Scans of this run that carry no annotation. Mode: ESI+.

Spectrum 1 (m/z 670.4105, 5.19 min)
221.1386 10
177.1126 53
175.0970 7
155.0994 32
146.0938 21
134.0900 7
133.0864 100
131.0701 6
124.0804 25
102.0671 29

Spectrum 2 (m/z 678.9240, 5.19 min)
221.1393 26
177.1127 68
175.0976 9
166.0901 11
155.0992 13
146.0952 10
144.0771 30
133.0863 100
124.0806 18
102.0673 19

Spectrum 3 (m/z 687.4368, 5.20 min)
221.1395 27
199.1257 10
188.1037 19
177.1129 75
175.0973 14
166.0904 36
155.0991 17
144.0771 33
133.0864 100
102.0674 15

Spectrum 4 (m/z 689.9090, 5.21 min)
265.1637 8
221.1373 26
188.1033 14
177.1112 59
166.0899 38
155.0984 17
144.0764 43
134.0862 9
133.0854 100
102.0664 10

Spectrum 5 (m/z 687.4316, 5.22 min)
232.1246 22
221.1378 34
188.1021 18
178.1125 17
177.1117 83
166.0883 25
155.0978 25
144.0771 41
133.0859 100
124.0793 27

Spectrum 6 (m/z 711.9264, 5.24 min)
221.1390 21
210.1171 15
188.1031 24
177.1124 71
166.0899 42
155.0992 8
144.0769 58
133.0860 100
124.0804 11
102.0682 9

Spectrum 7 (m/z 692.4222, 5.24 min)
221.1384 6
199.1245 6
178.1148 7
177.1126 43
175.0965 8
155.0985 23
146.0939 17
133.0861 100
124.0806 25
102.0672 36

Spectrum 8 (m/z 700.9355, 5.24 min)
221.1382 25
177.1126 56
166.0887 14
155.0994 18
146.0935 11
144.0766 26
134.0892 9
133.0861 100
124.0802 13
102.0680 17

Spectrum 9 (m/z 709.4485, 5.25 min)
265.1647 10
243.1519 10
221.1380 26
188.1032 25
177.1125 89
166.0902 23
155.0983 24
144.0778 38
133.0859 100
102.0662 11

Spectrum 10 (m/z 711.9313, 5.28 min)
260.1091 24
221.1400 19
177.1146 69
155.1008 34
146.0955 21
136.0770 17
133.0870 100
129.1022 29
124.0819 33
102.0678 52

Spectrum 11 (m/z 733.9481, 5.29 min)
221.1419 34
217.1400 48
188.1057 32
177.1142 79
166.0908 54
144.0786 45
136.0774 38
133.0878 100
129.1040 47
120.0818 40

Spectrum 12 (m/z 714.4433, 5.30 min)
373.1959 32
300.1282 29
260.1105 55
187.1473 54
177.1147 51
136.0776 63
133.0878 68
129.1040 100
120.0819 39
110.0715 35

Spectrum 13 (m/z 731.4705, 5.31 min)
230.1161 37
217.1402 82
212.1058 35
177.1140 45
172.1164 46
166.0891 60
136.0774 67
133.0873 81
129.1033 100
120.0823 60

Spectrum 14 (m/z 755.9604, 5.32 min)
265.1687 8
232.1319 11
221.1411 23
210.1197 15
188.1054 21
177.1147 76
166.0922 41
144.0784 57
133.0877 100
102.0684 9

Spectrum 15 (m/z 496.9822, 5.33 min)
481.2675 11
437.2397 9
177.1149 50
166.0926 8
155.1014 12
146.0957 14
144.0784 13
133.0878 100
124.0822 23
102.0683 38

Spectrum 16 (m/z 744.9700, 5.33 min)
221.1428 17
177.1142 60
166.0921 15
155.1008 18
146.0941 14
144.0788 17
133.0873 100
129.1031 11
120.0818 11
102.0698 12

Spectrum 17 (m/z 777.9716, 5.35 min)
232.1307 9
221.1415 26
210.1178 12
188.1050 30
177.1142 72
175.0979 11
166.0918 43
155.1006 10
144.0783 67
133.0875 100

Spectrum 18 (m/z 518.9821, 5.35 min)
221.1414 19
188.1051 15
177.1140 70
174.0746 12
166.0914 25
146.0947 14
144.0779 38
133.0871 100
124.0816 14
102.0681 24

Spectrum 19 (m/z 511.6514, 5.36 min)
437.2388 10
221.1417 13
177.1142 46
155.1010 10
146.0953 18
144.0778 17
134.0900 8
133.0874 100
124.0816 34
102.0682 48

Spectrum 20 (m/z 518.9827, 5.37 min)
221.1413 11
177.1140 61
166.0922 10
155.1008 15
146.0954 16
144.0791 16
134.0907 7
133.0869 100
124.0811 20
102.0682 33

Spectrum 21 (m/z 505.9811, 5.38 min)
177.1149 35
175.0976 8
155.1007 10
146.0945 10
134.0924 7
133.0873 100
131.0710 7
124.0833 26
117.0904 7
102.0689 54

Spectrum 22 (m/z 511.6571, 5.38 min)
437.2321 9
393.2153 8
221.1405 15
177.1149 32
146.0931 9
144.0790 12
133.0872 100
131.0722 9
124.0812 42
102.0677 31

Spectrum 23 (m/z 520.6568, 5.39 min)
177.1144 40
155.1006 12
146.0947 15
134.0907 7
133.0873 100
131.0708 7
124.0818 40
117.0920 6
111.0740 9
102.0682 65

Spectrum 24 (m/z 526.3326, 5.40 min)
393.2131 9
221.1407 13
177.1140 62
166.0916 8
155.1011 13
146.0945 19
144.0783 14
133.0872 100
124.0819 33
102.0685 48

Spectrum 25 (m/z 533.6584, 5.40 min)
221.1412 20
188.1052 11
177.1142 65
166.0923 25
155.1003 14
146.0949 16
144.0784 43
133.0873 100
124.0817 25
102.0677 25

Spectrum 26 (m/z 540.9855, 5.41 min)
221.1409 19
188.1048 17
177.1141 72
166.0917 31
160.0471 14
146.0946 19
144.0781 46
133.0871 100
124.0816 17
102.0688 17

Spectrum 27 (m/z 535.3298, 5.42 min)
221.1397 5
177.1136 50
155.0999 17
146.0950 18
134.0902 6
133.0869 100
131.0704 6
124.0813 37
111.0738 6
102.0680 52

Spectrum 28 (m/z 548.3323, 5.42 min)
221.1406 17
188.1045 14
177.1135 61
166.0906 29
155.0998 9
146.0942 11
144.0778 43
133.0867 100
124.0814 20
102.0677 20

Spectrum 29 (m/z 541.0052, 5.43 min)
221.1408 8
177.1136 48
166.0908 9
155.0997 12
146.0946 17
144.0779 16
134.0899 6
133.0870 100
124.0815 21
102.0680 36

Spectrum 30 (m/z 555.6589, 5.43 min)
221.1408 16
196.0877 10
188.1051 18
182.0601 11
177.1134 67
166.0910 39
160.0466 14
144.0778 62
138.0335 21
133.0866 100

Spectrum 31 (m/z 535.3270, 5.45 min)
178.1160 6
177.1119 55
155.0989 13
146.0939 22
134.0892 10
133.0861 100
131.0721 7
124.0811 31
111.0736 9
102.0672 62

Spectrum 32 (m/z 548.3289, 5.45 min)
221.1385 6
177.1126 42
175.0960 6
155.0986 19
146.0936 19
144.0768 5
133.0858 100
131.0697 5
124.0806 34
102.0675 43

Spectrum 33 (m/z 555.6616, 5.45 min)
437.2377 8
221.1388 13
177.1126 65
166.0897 17
155.0988 15
146.0936 23
144.0767 28
133.0862 100
124.0806 32
102.0674 39

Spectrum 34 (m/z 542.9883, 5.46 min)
393.2154 27
221.1347 31
177.1117 96
166.0920 38
146.0920 43
144.0740 35
133.0861 91
124.0792 61
111.0725 32
102.0667 100

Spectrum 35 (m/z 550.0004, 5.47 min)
177.1112 37
175.0949 7
155.0997 9
146.0932 14
133.0855 100
131.0705 7
124.0799 34
117.0902 5
111.0725 5
102.0669 55

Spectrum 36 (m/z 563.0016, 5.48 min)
221.1377 19
188.1020 11
177.1116 71
166.0887 17
155.0987 18
146.0928 22
144.0759 31
133.0854 100
124.0796 26
102.0663 31

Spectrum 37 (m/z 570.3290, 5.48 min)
221.1379 20
188.1024 13
177.1116 65
166.0896 24
155.0983 14
146.0932 21
144.0757 38
133.0854 100
124.0800 19
102.0668 25

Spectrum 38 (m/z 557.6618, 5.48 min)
437.2366 10
221.1394 14
177.1113 57
166.0887 10
155.0979 15
146.0931 22
144.0789 16
133.0857 100
124.0798 24
102.0667 38

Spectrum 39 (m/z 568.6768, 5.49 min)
221.1378 14
177.1120 61
166.0893 10
155.0985 17
146.0932 19
144.0762 16
134.0881 8
133.0855 100
124.0798 28
102.0669 40

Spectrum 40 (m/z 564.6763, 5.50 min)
221.1374 5
177.1115 37
175.0957 5
155.0982 13
146.0941 20
134.0892 5
133.0856 100
131.0696 6
124.0801 31
102.0668 46

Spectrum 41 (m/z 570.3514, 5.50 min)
221.1380 13
177.1116 52
166.0891 12
155.0982 15
146.0929 22
144.0761 22
134.0883 8
133.0854 100
124.0798 38
102.0665 43

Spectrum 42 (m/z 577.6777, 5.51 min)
221.1381 16
188.1028 12
177.1112 72
166.0885 29
155.0973 14
146.0936 19
144.0762 41
133.0857 100
124.0797 14
102.0665 31

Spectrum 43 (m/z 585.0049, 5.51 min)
221.1385 22
188.1031 18
177.1117 87
166.0889 34
155.0982 18
146.0933 17
144.0766 60
133.0854 100
124.0798 22
102.0668 20

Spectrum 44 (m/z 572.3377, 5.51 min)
525.2859 12
221.1368 11
177.1115 56
175.0945 11
155.0986 19
146.0935 26
144.0755 17
133.0851 100
124.0799 35
102.0665 50

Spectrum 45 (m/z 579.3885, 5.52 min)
221.1526 7
177.1233 35
155.1083 20
146.1026 24
134.0970 6
133.0942 100
131.0776 6
124.0878 33
111.0794 9
102.0735 49

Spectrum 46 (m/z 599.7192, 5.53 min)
221.1526 32
210.1289 26
188.1145 34
177.1228 89
166.1000 60
160.0553 12
144.0859 79
138.0410 13
133.0942 100
124.0879 13

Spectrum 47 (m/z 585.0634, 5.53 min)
525.3221 6
221.1514 13
177.1234 52
166.0993 15
155.1090 14
146.1023 22
144.0853 30
133.0939 100
124.0878 29
102.0733 34

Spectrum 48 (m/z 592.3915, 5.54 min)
221.1525 28
188.1140 34
177.1231 100
166.0999 36
155.1076 11
146.1021 19
144.0854 57
133.0942 98
124.0878 26
102.0728 30

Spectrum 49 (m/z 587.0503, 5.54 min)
221.1522 15
177.1231 74
168.1185 10
166.0997 16
155.1080 17
146.1023 21
144.0850 30
133.0942 100
124.0878 30
102.0732 38

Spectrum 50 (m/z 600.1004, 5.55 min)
221.1643 20
188.1239 10
177.1330 66
166.1089 15
155.1166 20
146.1110 24
144.0933 27
133.1016 100
124.0946 37
102.0791 38

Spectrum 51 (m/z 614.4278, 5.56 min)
221.1644 24
210.1411 25
188.1244 30
178.1354 12
177.1327 90
166.1092 59
146.1098 12
144.0931 88
133.1014 100
124.0948 12

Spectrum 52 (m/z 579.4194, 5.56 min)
265.1999 11
177.1326 37
168.1284 13
155.1175 32
146.1109 20
133.1025 100
124.0951 43
111.0853 13
110.0829 17
102.0787 32

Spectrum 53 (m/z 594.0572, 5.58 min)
221.1512 7
178.1257 7
177.1215 33
155.1056 24
146.1011 12
133.0923 100
131.0776 6
124.0865 29
117.0969 7
102.0720 38

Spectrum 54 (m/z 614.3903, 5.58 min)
221.1493 19
188.1131 13
177.1206 82
166.0973 36
155.1066 17
146.1008 25
144.0838 37
133.0921 100
124.0867 31
102.0723 33

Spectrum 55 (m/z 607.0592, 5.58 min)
221.1493 11
177.1207 59
175.1048 6
155.1068 16
146.1007 19
144.0827 8
134.0957 10
133.0923 100
124.0869 34
102.0720 43

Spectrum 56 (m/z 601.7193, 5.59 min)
221.1500 18
177.1213 33
166.0972 17
155.1088 13
146.1018 27
144.0846 20
133.0924 100
124.0873 39
117.0945 12
102.0717 71

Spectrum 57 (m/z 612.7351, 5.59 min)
221.1496 16
177.1210 56
166.0970 10
155.1062 21
146.1005 24
144.0835 14
134.0964 8
133.0922 100
124.0858 37
102.0721 43

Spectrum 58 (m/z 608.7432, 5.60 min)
221.1523 8
177.1235 42
155.1094 14
146.1027 22
133.0946 100
131.0774 6
124.0883 39
117.0980 12
111.0792 12
102.0735 40

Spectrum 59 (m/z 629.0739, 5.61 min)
221.1519 23
188.1154 13
177.1228 70
166.1015 29
155.1086 12
146.1029 14
144.0855 54
133.0941 100
124.0881 20
102.0736 33

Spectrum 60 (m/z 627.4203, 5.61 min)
221.1528 13
188.1145 12
177.1237 64
166.1006 18
155.1089 22
146.1029 20
144.0863 27
133.0941 100
124.0884 30
102.0735 27

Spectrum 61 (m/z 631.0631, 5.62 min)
631.0612 16
221.1525 21
177.1237 56
166.1008 18
155.1081 23
146.1025 28
144.0862 32
133.0943 100
124.0886 39
102.0734 36

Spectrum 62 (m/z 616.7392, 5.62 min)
446.2877 26
177.1239 64
166.0971 25
159.1014 56
146.1009 41
136.0841 20
133.0939 100
124.0878 30
120.0891 50
102.0732 27

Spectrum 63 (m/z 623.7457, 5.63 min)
622.0626 100
558.0466 4
540.0353 12
478.0146 6
133.0929 6

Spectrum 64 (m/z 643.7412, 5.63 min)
232.1422 14
221.1497 22
210.1277 16
188.1131 26
177.1203 86
166.0983 41
146.1018 13
144.0837 69
133.0924 100
102.0734 17

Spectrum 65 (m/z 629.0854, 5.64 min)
221.1522 24
188.1137 14
177.1219 63
155.1064 26
146.1011 27
144.0857 19
133.0919 100
129.1099 19
124.0866 38
102.0722 39

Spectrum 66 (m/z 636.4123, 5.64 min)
221.1495 9
177.1209 46
166.0978 8
155.1057 23
146.1002 27
144.0844 8
133.0929 100
131.0760 8
124.0863 26
102.0725 43

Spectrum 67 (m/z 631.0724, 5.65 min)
305.1740 22
177.1218 42
168.1157 30
155.1072 41
144.0833 45
133.0921 100
124.0869 31
120.0854 27
110.0761 24
102.0728 20

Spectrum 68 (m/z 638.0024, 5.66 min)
221.1230 8
177.0980 41
155.0857 19
146.0828 17
134.0778 10
133.0750 100
131.0577 11
124.0703 29
117.0823 5
102.0589 49

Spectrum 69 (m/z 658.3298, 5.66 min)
221.1202 22
210.0984 10
188.0873 27
177.0976 49
175.0790 11
166.0769 48
160.0324 10
144.0645 50
133.0747 100
102.0591 15

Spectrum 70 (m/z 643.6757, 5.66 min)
221.1182 20
188.0856 22
177.0977 100
166.0766 24
155.0862 31
146.0821 27
144.0663 37
133.0757 100
124.0704 55
102.0587 54

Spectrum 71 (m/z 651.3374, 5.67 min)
221.1202 16
177.0985 71
166.0766 15
155.0861 24
146.0829 27
144.0645 14
133.0743 100
124.0704 42
117.0799 11
102.0585 59

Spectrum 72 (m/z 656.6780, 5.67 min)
221.1217 29
177.0978 83
166.0775 17
155.0874 25
146.0816 24
144.0648 20
134.0767 17
133.0749 100
124.0696 30
102.0589 48

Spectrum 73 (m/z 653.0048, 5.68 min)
177.0959 45
175.0817 14
155.0847 33
146.0807 29
134.0775 13
133.0739 100
124.0687 40
117.0802 13
111.0627 13
102.0583 55

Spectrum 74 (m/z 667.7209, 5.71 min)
623.0112 28
622.0125 100
221.1293 12
177.1078 37
155.0942 18
146.0890 24
136.0725 11
133.0821 78
124.0768 27
102.0632 31

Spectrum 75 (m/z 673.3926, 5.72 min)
221.1284 33
199.1158 29
177.1079 54
175.0935 30
166.0872 39
133.0824 100
129.0988 56
124.0782 59
120.0780 58
102.0633 51

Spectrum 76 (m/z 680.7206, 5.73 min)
221.1331 13
177.1069 39
166.0820 10
155.0940 21
146.0869 22
144.0708 8
134.0848 8
133.0818 100
124.0765 31
102.0642 43

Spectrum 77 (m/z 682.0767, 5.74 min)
221.1374 14
177.1122 48
155.0989 20
146.0927 26
144.0749 13
133.0845 100
129.1002 23
124.0781 36
120.0795 24
102.0670 37

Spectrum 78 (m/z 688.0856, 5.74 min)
602.0217 29
213.0917 29
177.1118 100
146.0937 64
144.0758 81
136.0737 30
133.0857 85
129.0988 41
120.0808 38
110.0707 43

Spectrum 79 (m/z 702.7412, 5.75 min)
221.1365 27
188.0998 17
178.1159 17
177.1118 41
146.0903 23
144.0762 40
133.0853 100
124.0816 24
110.0718 17
102.0669 23

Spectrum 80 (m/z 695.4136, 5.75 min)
622.0251 19
177.1116 21
155.0979 19
146.0929 36
144.0759 21
133.0850 100
124.0800 74
120.0802 12
111.0762 13
103.0500 14

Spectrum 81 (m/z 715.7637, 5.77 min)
221.1356 46
210.1152 35
201.1207 39
177.1108 55
144.0776 57
133.0847 100
129.1005 40
120.0799 41
110.0703 55
102.0681 39

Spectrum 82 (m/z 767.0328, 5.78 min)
318.1651 37
253.1169 54
213.1589 44
209.1010 82
199.1074 42
185.1648 48
166.0854 85
136.0754 63
129.1022 100
120.0803 78

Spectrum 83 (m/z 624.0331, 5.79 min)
622.0292 100
558.0154 5
540.0056 14

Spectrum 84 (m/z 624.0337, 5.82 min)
622.0293 100
558.0159 4
540.0057 12
477.9884 5

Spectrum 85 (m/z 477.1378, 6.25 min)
308.0985 64
307.9380 65
307.0562 95
283.0580 100
277.0408 86
257.0446 64
190.0967 68
155.9593 69
133.0846 64
130.0513 63

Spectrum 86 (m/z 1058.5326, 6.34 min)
504.2937 26
424.2142 28
357.1772 24
356.2281 27
341.1953 23
314.1677 32
244.0929 25
187.1440 25
129.1016 100
120.0804 53

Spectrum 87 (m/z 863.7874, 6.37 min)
237.1293 28
209.1397 28
201.0874 26
172.1133 33
171.1113 29
159.0911 35
136.0753 24
129.1007 74
120.0797 100
110.0696 42

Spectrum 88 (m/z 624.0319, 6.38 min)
622.0294 100
558.0161 5
540.0052 14
477.9882 6

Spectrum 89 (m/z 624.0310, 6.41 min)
622.0290 100
558.0145 4
540.0056 12
477.9882 6

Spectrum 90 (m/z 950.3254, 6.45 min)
376.1662 43
341.1459 32
245.1263 28
229.0991 53
217.1358 31
201.1023 50
159.0923 59
129.1017 60
120.0796 100
110.0711 54

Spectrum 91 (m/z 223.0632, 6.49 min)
210.0102 24
209.0101 100
208.0336 13
207.0337 57
198.9741 11
191.9977 28
191.0010 52
189.0240 16
146.9748 11
118.9983 12

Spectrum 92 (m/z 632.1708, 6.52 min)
632.1689 100
583.9016 15
574.1573 18
573.1608 19
321.2324 19
221.1335 15
174.1346 15
168.1049 21
133.0848 20
129.1016 30

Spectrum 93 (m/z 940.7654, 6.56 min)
743.3824 28
316.1856 42
298.1747 29
242.1526 32
217.1336 33
159.0896 79
137.0792 30
136.0747 77
129.1020 100
120.0790 49

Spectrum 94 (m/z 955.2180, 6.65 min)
346.1405 22
261.1602 22
249.1200 24
245.0991 26
159.0908 100
136.0750 44
130.0657 21
129.1007 45
120.0795 62
110.0699 31

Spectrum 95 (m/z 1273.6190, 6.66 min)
685.1173 28
649.5900 25
631.5639 25
284.1252 45
203.1004 26
185.1696 25
181.0989 25
136.0754 40
129.1009 33
120.0803 100

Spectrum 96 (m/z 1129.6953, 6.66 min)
413.2064 54
300.1148 70
284.1242 42
185.1638 45
185.0916 42
183.1491 71
136.0758 48
129.1008 100
120.0803 76
110.0723 42

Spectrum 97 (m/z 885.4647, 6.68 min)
356.1466 30
273.1528 26
259.1054 29
242.1491 24
207.1105 24
159.0898 27
136.0753 30
129.1013 94
120.0798 100
110.0695 35

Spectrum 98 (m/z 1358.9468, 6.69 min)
731.3771 37
324.1305 33
284.1235 57
266.1615 43
249.1550 33
217.1302 32
183.1127 37
136.0753 49
129.0994 100
120.0805 71

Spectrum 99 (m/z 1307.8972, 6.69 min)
624.8303 29
369.2124 28
284.1233 84
231.1015 28
189.1221 32
136.0780 54
129.1008 85
129.0630 27
120.0801 100
110.0696 34

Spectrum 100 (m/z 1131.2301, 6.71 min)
581.2896 26
369.2122 27
284.1230 34
237.1355 27
211.1428 27
189.1205 26
136.0747 36
129.1007 79
120.0800 100
110.0707 28

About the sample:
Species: Homo sapiens
MS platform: maXis
Method: aqueous extract, maXis
Material: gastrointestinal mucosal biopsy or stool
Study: Human dataset
Keywords: Human, Gastrointestinal tract
